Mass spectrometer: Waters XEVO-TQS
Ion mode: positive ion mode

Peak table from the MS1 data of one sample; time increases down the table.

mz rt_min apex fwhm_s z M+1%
217.347 4.80 6.7e6 35 - -
242.186 4.80 6.7e6 16 - -
172.788 4.80 6.3e6 13 - -
156.847 4.85 6.5e6 38 - -
104.732 4.85 5.8e6 63 - -
105.180 4.90 7.0e6 54 - -
239.433 4.90 6.5e6 13 - -
172.852 4.90 6.3e6 32 - -
279.189 4.96 6.0e6 66 - -
226.694 4.96 5.5e6 60 - -
278.805 5.11 6.6e6 47 - -
225.285 5.11 6.5e6 76 - -
209.344 5.11 6.3e6 47 - -
226.822 5.11 5.9e6 57 - -
347.815 5.11 5.9e6 41 - -
347.751 5.11 5.6e6 32 - -
207.552 5.11 5.2e6 32 - -
349.863 5.11 5.1e6 32 - -
222.532 5.17 7.3e6 63 - -
348.007 5.17 7.0e6 41 - -
347.943 5.17 6.9e6 51 - -
321.696 5.17 6.9e6 35 - -
207.616 5.17 6.7e6 47 - -
122.275 5.17 6.5e6 54 - -
211.201 5.17 6.4e6 70 - -
347.687 5.17 6.4e6 28 - -
199.997 5.17 6.3e6 44 - -
155.246 5.17 6.3e6 41 - -
139.177 5.17 6.3e6 35 - -
211.265 5.17 6.2e6 28 - -
323.873 5.17 6.2e6 44 - -
209.856 5.17 6.2e6 13 - -
210.753 5.17 6.0e6 57 - -
210.689 5.17 5.9e6 47 - -
324.065 5.17 5.8e6 28 - -
201.790 5.17 5.7e6 28 - -
163.313 5.17 5.6e6 22 - -
97.817 5.17 5.4e6 28 - -
205.951 5.17 5.3e6 32 - -
98.074 5.17 5.1e6 38 - -
138.728 5.17 4.8e6 32 - -
201.662 5.17 4.6e6 22 - -
348.071 5.17 4.2e6 38 - -
211.073 5.22 7.2e6 47 - -
141.097 5.22 7.2e6 35 - -
322.080 5.22 7.2e6 35 - -
322.016 5.22 7.0e6 32 - -
121.698 5.22 6.9e6 54 - -
199.933 5.22 6.8e6 35 - -
332.643 5.22 6.6e6 120 - -
138.921 5.22 6.5e6 35 - -
167.410 5.22 6.5e6 51 - -
227.910 5.22 6.4e6 28 - -
323.937 5.22 6.3e6 16 - -
142.250 5.22 6.3e6 63 - -
202.110 5.22 6.2e6 28 - -
119.586 5.22 6.1e6 41 - -
321.504 5.22 6.1e6 28 - -
279.253 5.22 6.1e6 38 - -
123.619 5.22 6.1e6 32 - -
141.610 5.22 5.9e6 28 - -
186.297 5.22 5.8e6 51 - -
227.142 5.22 5.8e6 63 - -
138.664 5.22 5.6e6 25 - -
119.650 5.22 5.6e6 51 - -
345.638 5.22 5.6e6 25 - -
200.509 5.22 5.6e6 25 - -
97.881 5.22 5.5e6 28 - -
162.545 5.22 5.5e6 47 - -
348.903 5.22 5.4e6 25 - -
98.202 5.22 5.3e6 32 - -
138.792 5.22 5.3e6 38 - -
209.920 5.22 5.1e6 25 - -
202.942 5.22 5.1e6 16 - -
200.125 5.22 5.0e6 28 - -
167.346 5.27 7.4e6 28 - -
154.670 5.27 7.0e6 54 - -
140.969 5.27 6.7e6 13 - -
208.256 5.27 6.6e6 47 - -
323.745 5.27 6.5e6 35 - -
279.061 5.27 6.5e6 66 - -
149.996 5.27 6.3e6 13 - -
209.984 5.27 6.0e6 25 - -
347.879 5.27 5.9e6 35 - -
202.174 5.27 5.7e6 25 - -
226.630 5.27 5.7e6 44 - -
159.856 5.27 5.6e6 22 - -
345.894 5.27 5.6e6 51 - -
186.873 5.27 5.5e6 19 - -
154.542 5.27 5.5e6 28 - -
278.933 5.27 5.4e6 54 - -
322.208 5.27 5.2e6 28 - -
252.173 5.27 5.2e6 28 - -
121.634 5.27 5.1e6 47 - -
252.109 5.27 5.0e6 22 - -
199.869 5.27 4.9e6 41 - -
227.014 5.33 7.0e6 54 - -
150.125 5.33 6.9e6 13 - -
98.009 5.33 6.8e6 16 - -
251.853 5.33 6.3e6 54 - -
279.125 5.33 6.1e6 54 - -
251.917 5.33 5.9e6 25 - -
321.568 5.33 5.5e6 32 - -
360.042 5.33 5.5e6 35 - -
97.945 5.33 5.4e6 32 - -
199.421 5.33 5.1e6 22 - -
150.189 5.33 5.0e6 13 - -
202.046 5.38 6.9e6 32 - -
201.854 5.38 6.4e6 32 - -
226.758 5.38 6.3e6 54 - -
345.766 5.38 6.0e6 60 - -
226.886 5.38 5.9e6 66 - -
323.809 5.38 5.7e6 32 - -
203.006 5.38 5.5e6 16 - -
323.681 5.38 5.4e6 44 - -
104.668 5.38 5.4e6 60 - -
210.625 5.38 5.2e6 32 - -
348.967 5.38 5.0e6 32 - -
304.092 5.43 4.9e6 66 - -
349.671 5.48 5.5e6 22 - -
333.027 5.64 5.0e6 66 - -
367.916 5.64 4.7e6 22 - -
333.283 5.64 3.7e6 89 - -
144.939 5.64 3.3e6 133 - -
145.131 5.64 3.1e6 196 - -
214.722 5.69 7.0e6 25 - -
216.835 5.69 6.6e6 22 - -
161.841 5.69 6.6e6 35 - -
214.658 5.69 6.4e6 16 - -
216.963 5.69 6.4e6 25 - -
162.161 5.69 6.3e6 44 - -
217.155 5.69 6.2e6 32 - -
161.969 5.69 6.0e6 54 - -
161.713 5.69 5.9e6 47 - -
161.777 5.69 5.8e6 54 - -
216.707 5.69 5.6e6 28 - -
215.234 5.69 4.9e6 28 - -
216.578 5.69 4.8e6 22 - -
162.289 5.69 4.7e6 47 - -
367.852 5.69 4.5e6 28 - -
219.011 5.69 4.4e6 28 - -
218.883 5.69 4.1e6 22 - -
367.660 5.69 3.0e6 16 - -
179.318 5.75 7.2e6 92 - -
162.033 5.75 6.3e6 63 - -
214.914 5.75 6.3e6 25 - -
162.225 5.75 5.3e6 79 - -
367.980 5.75 4.4e6 35 - -
215.298 5.75 4.4e6 47 - -
179.382 5.75 4.3e6 120 - -
214.530 5.75 4.1e6 16 - -
332.771 5.75 3.3e6 180 - -
215.170 5.80 6.4e6 22 - -
161.649 5.80 4.5e6 85 - -
218.691 5.80 3.9e6 28 - -
219.203 5.80 3.8e6 32 - -
218.627 5.80 2.9e6 35 - -
332.899 5.85 4.3e6 32 - -
333.411 5.85 3.2e6 117 - -
138.792 5.85 2.7e6 41 - -
162.097 5.91 6.1e6 38 - -
422.136 5.91 3.3e6 51 - -
279.317 5.91 3.3e6 51 - -
304.412 5.91 3.1e6 104 - -
178.550 5.96 5.3e6 111 - -
118.817 5.96 2.7e6 54 - -
333.539 5.96 2.4e6 76 - -
422.200 5.96 2.3e6 98 - -
359.914 6.01 3.5e6 108 - -
144.683 6.01 2.9e6 127 - -
422.072 6.01 2.8e6 28 - -
422.264 6.01 2.2e6 19 - -
395.250 6.06 3.0e6 38 - -
138.921 6.12 2.6e6 22 - -
164.529 6.12 2.3e6 32 - -
369.772 6.12 2.2e6 41 - -
119.073 6.22 3.9e6 63 - -
251.725 6.27 3.5e6 25 - -
337.188 6.27 2.7e6 76 - -
395.378 6.27 2.4e6 60 - -
142.058 6.27 2.4e6 32 - -
218.755 6.27 2.3e6 28 - -
367.724 6.27 2.0e6 35 - -
218.883 6.27 2.0e6 19 - -
184.568 6.27 1.7e6 16 - -
279.445 6.33 1.6e6 47 - -
332.835 6.38 3.1e6 180 - -
278.613 6.38 2.9e6 146 - -
141.802 6.38 2.3e6 38 - -
210.753 6.38 2.1e6 32 - -
368.300 6.38 2.1e6 22 - -
156.783 6.38 1.7e6 16 - -
199.421 6.43 2.3e6 32 - -
141.738 6.43 1.7e6 25 - -
163.377 6.43 1.6e6 28 - -
359.978 6.49 4.1e6 130 - -
360.938 6.49 2.6e6 41 - -
210.945 6.49 2.4e6 25 - -
120.290 6.49 1.9e6 19 - -
303.900 6.54 3.3e6 92 - -
119.329 6.54 3.1e6 44 - -
359.850 6.54 2.4e6 165 - -
205.439 6.54 2.4e6 41 - -
118.753 6.54 2.1e6 16 - -
205.951 6.54 1.8e6 19 - -
119.265 6.59 3.2e6 54 - -
119.137 6.59 3.0e6 54 - -
185.529 6.59 1.7e6 16 - -
118.497 6.64 5.3e6 66 - -
333.603 6.64 2.0e6 38 - -
118.945 6.70 3.6e6 57 - -
145.003 6.70 3.5e6 206 - -
141.930 6.70 2.4e6 22 - -
144.555 6.70 2.1e6 60 - -
394.802 6.75 2.2e6 66 - -
104.732 6.75 2.2e6 35 - -
336.804 6.75 2.0e6 25 - -
200.894 6.75 2.0e6 19 - -
361.258 6.75 1.7e6 19 - -
360.810 6.80 2.2e6 13 - -
104.668 6.80 1.8e6 38 - -
142.122 6.80 1.7e6 19 - -
201.150 6.85 2.3e6 95 - -
164.529 6.85 2.1e6 111 - -
145.067 6.91 3.2e6 171 - -
367.788 6.91 2.1e6 22 - -
395.250 6.91 1.9e6 63 - -
394.930 6.96 2.0e6 47 - -
146.987 6.96 1.9e6 57 - -
422.008 6.96 1.9e6 47 - -
219.139 6.96 1.6e6 19 - -
163.249 6.96 1.5e6 22 - -
371.436 6.96 1.5e6 38 - -
367.852 7.01 2.5e6 85 - -
145.259 7.01 1.8e6 19 - -
360.298 7.07 3.7e6 171 - -
360.490 7.07 3.6e6 196 - -
360.554 7.07 3.5e6 136 - -
214.914 7.07 2.3e6 32 - -
336.740 7.07 2.1e6 47 - -
421.816 7.07 1.8e6 85 - -
394.994 7.12 2.3e6 57 - -
367.916 7.12 2.1e6 66 - -
421.880 7.12 2.1e6 25 - -
422.264 7.12 2.1e6 51 - -
361.130 7.12 1.9e6 35 - -
251.789 7.12 1.7e6 35 - -
146.859 7.12 1.4e6 25 - -
360.106 7.17 3.5e6 127 - -
368.172 7.17 2.9e6 51 - -
367.724 7.17 2.3e6 32 - -
224.965 7.17 2.1e6 19 - -
141.930 7.22 2.6e6 104 - -
395.122 7.22 1.9e6 89 - -
360.042 7.28 3.3e6 247 - -
360.746 7.28 2.0e6 63 - -
120.290 7.28 2.0e6 51 - -
225.093 7.28 1.9e6 44 - -
141.994 7.28 1.9e6 22 - -
210.881 7.28 1.8e6 28 - -
185.080 7.28 1.6e6 54 - -
106.973 7.28 1.4e6 25 - -
184.632 7.28 1.4e6 28 - -
303.772 7.33 2.8e6 54 - -
119.265 7.33 2.6e6 16 - -
142.058 7.33 2.4e6 35 - -
158.319 7.33 2.3e6 44 - -
360.426 7.38 3.9e6 76 - -
360.234 7.38 3.4e6 174 - -
162.737 7.38 1.6e6 28 - -
123.619 7.43 2.3e6 104 - -
182.648 7.43 2.2e6 41 - -
368.044 7.43 1.9e6 28 - -
146.667 7.43 1.5e6 35 - -
106.845 7.43 1.5e6 25 - -
165.298 7.49 2.7e6 66 - -
167.410 7.49 2.4e6 85 - -
139.177 7.49 2.1e6 73 - -
333.603 7.49 1.6e6 22 - -
337.188 7.49 1.6e6 16 - -
360.362 7.54 3.6e6 117 - -
119.009 7.54 2.7e6 85 - -
198.525 7.54 2.5e6 101 - -
182.391 7.54 2.3e6 63 - -
184.888 7.54 2.3e6 92 - -
201.214 7.54 2.1e6 114 - -
361.386 7.54 1.5e6 25 - -
210.689 7.54 1.4e6 32 - -
180.471 7.54 1.3e6 25 - -
118.945 7.59 2.9e6 60 - -
208.128 7.59 2.2e6 82 - -
337.060 7.59 2.1e6 44 - -
118.689 7.59 2.1e6 25 - -
337.252 7.59 1.9e6 38 - -
162.673 7.59 1.8e6 35 - -
395.314 7.59 1.6e6 41 - -
145.195 7.65 3.9e6 111 - -
155.246 7.65 2.4e6 16 - -
184.760 7.65 2.0e6 57 - -
165.362 7.65 1.7e6 13 - -
206.015 7.65 1.7e6 22 - -
336.804 7.65 1.6e6 28 - -
304.924 7.65 1.4e6 16 - -
185.593 7.65 1.3e6 22 - -
360.618 7.70 4.0e6 111 - -
121.698 7.70 2.2e6 38 - -
119.265 7.70 2.1e6 25 - -
421.688 7.70 2.0e6 32 - -
205.823 7.70 1.9e6 25 - -
200.189 7.70 1.8e6 60 - -
371.052 7.70 1.7e6 25 - -
216.899 7.70 1.7e6 13 - -
336.676 7.70 1.7e6 16 - -
183.160 7.75 2.5e6 47 - -
207.872 7.75 2.1e6 38 - -
345.126 7.80 6.2e6 22 - -
345.062 7.80 6.1e6 22 - -
119.137 7.80 3.4e6 79 - -
421.944 7.80 2.7e6 60 - -
370.988 7.80 2.4e6 38 - -
345.894 7.80 2.4e6 19 - -
346.214 7.80 2.3e6 19 - -
331.683 7.80 2.0e6 41 - -
200.125 7.80 1.7e6 70 - -
119.329 7.80 1.4e6 35 - -
344.742 7.86 5.6e6 25 - -
344.870 7.86 5.6e6 28 - -
345.318 7.86 5.4e6 19 - -
344.934 7.86 5.4e6 28 - -
344.678 7.86 5.3e6 22 - -
344.486 7.86 4.0e6 28 - -
345.382 7.86 4.0e6 22 - -
344.550 7.86 3.9e6 25 - -
304.284 7.86 3.7e6 183 - -
279.317 7.86 3.2e6 180 - -
345.958 7.86 3.2e6 35 - -
346.150 7.86 2.9e6 22 - -
336.868 7.86 2.5e6 57 - -
346.022 7.86 2.1e6 47 - -
154.798 7.86 2.0e6 85 - -
345.510 7.86 2.0e6 19 - -
118.753 7.86 1.7e6 22 - -
207.616 7.86 1.5e6 38 - -
344.998 7.91 6.0e6 22 - -
345.254 7.91 5.6e6 22 - -
344.614 7.91 4.7e6 22 - -
200.829 7.91 3.1e6 123 - -
185.721 7.91 2.9e6 92 - -
345.446 7.91 2.2e6 13 - -
368.236 7.91 1.8e6 19 - -
142.122 7.91 1.8e6 63 - -
304.668 7.91 1.7e6 98 - -
345.574 7.91 1.6e6 19 - -
345.190 7.96 5.8e6 19 - -
344.806 7.96 5.7e6 25 - -
395.058 7.96 2.3e6 54 - -
154.990 7.96 2.2e6 76 - -
154.670 7.96 2.1e6 51 - -
200.637 7.96 2.1e6 85 - -
368.300 7.96 1.5e6 51 - -
333.539 8.01 2.6e6 130 - -
164.465 8.01 2.6e6 117 - -
154.862 8.01 2.4e6 133 - -
119.586 8.01 2.3e6 60 - -
224.709 8.01 2.3e6 73 - -
185.016 8.01 2.0e6 22 - -
142.186 8.01 1.7e6 63 - -
251.853 8.01 1.6e6 35 - -
211.009 8.01 1.4e6 28 - -
119.073 8.07 3.2e6 60 - -
305.116 8.07 2.4e6 66 - -
305.308 8.07 2.2e6 104 - -
141.994 8.07 1.8e6 38 - -
349.095 8.07 1.7e6 44 - -
144.747 8.12 3.3e6 32 - -
200.894 8.12 2.6e6 63 - -
361.066 8.12 2.4e6 54 - -
121.698 8.12 2.0e6 60 - -
224.645 8.12 1.9e6 19 - -
139.241 8.12 1.4e6 35 - -
178.742 8.17 6.3e6 19 - -
178.614 8.17 4.8e6 22 - -
162.161 8.17 3.4e6 22 - -
129.189 8.17 2.7e6 22 - -
286.551 8.17 1.9e6 16 - -
368.940 8.17 1.8e6 38 - -
269.202 8.17 1.7e6 13 - -
336.932 8.17 1.6e6 25 - -
269.138 8.17 1.5e6 13 - -
370.860 8.17 1.3e6 19 - -
178.870 8.23 7.4e6 22 - -
178.998 8.23 7.1e6 22 - -
161.969 8.23 4.0e6 16 - -
161.777 8.23 3.3e6 16 - -
287.063 8.23 3.2e6 19 - -
287.127 8.23 3.1e6 22 - -
129.125 8.23 2.9e6 13 - -
288.920 8.23 2.9e6 13 - -
128.997 8.23 2.8e6 13 - -
144.619 8.23 2.8e6 183 - -
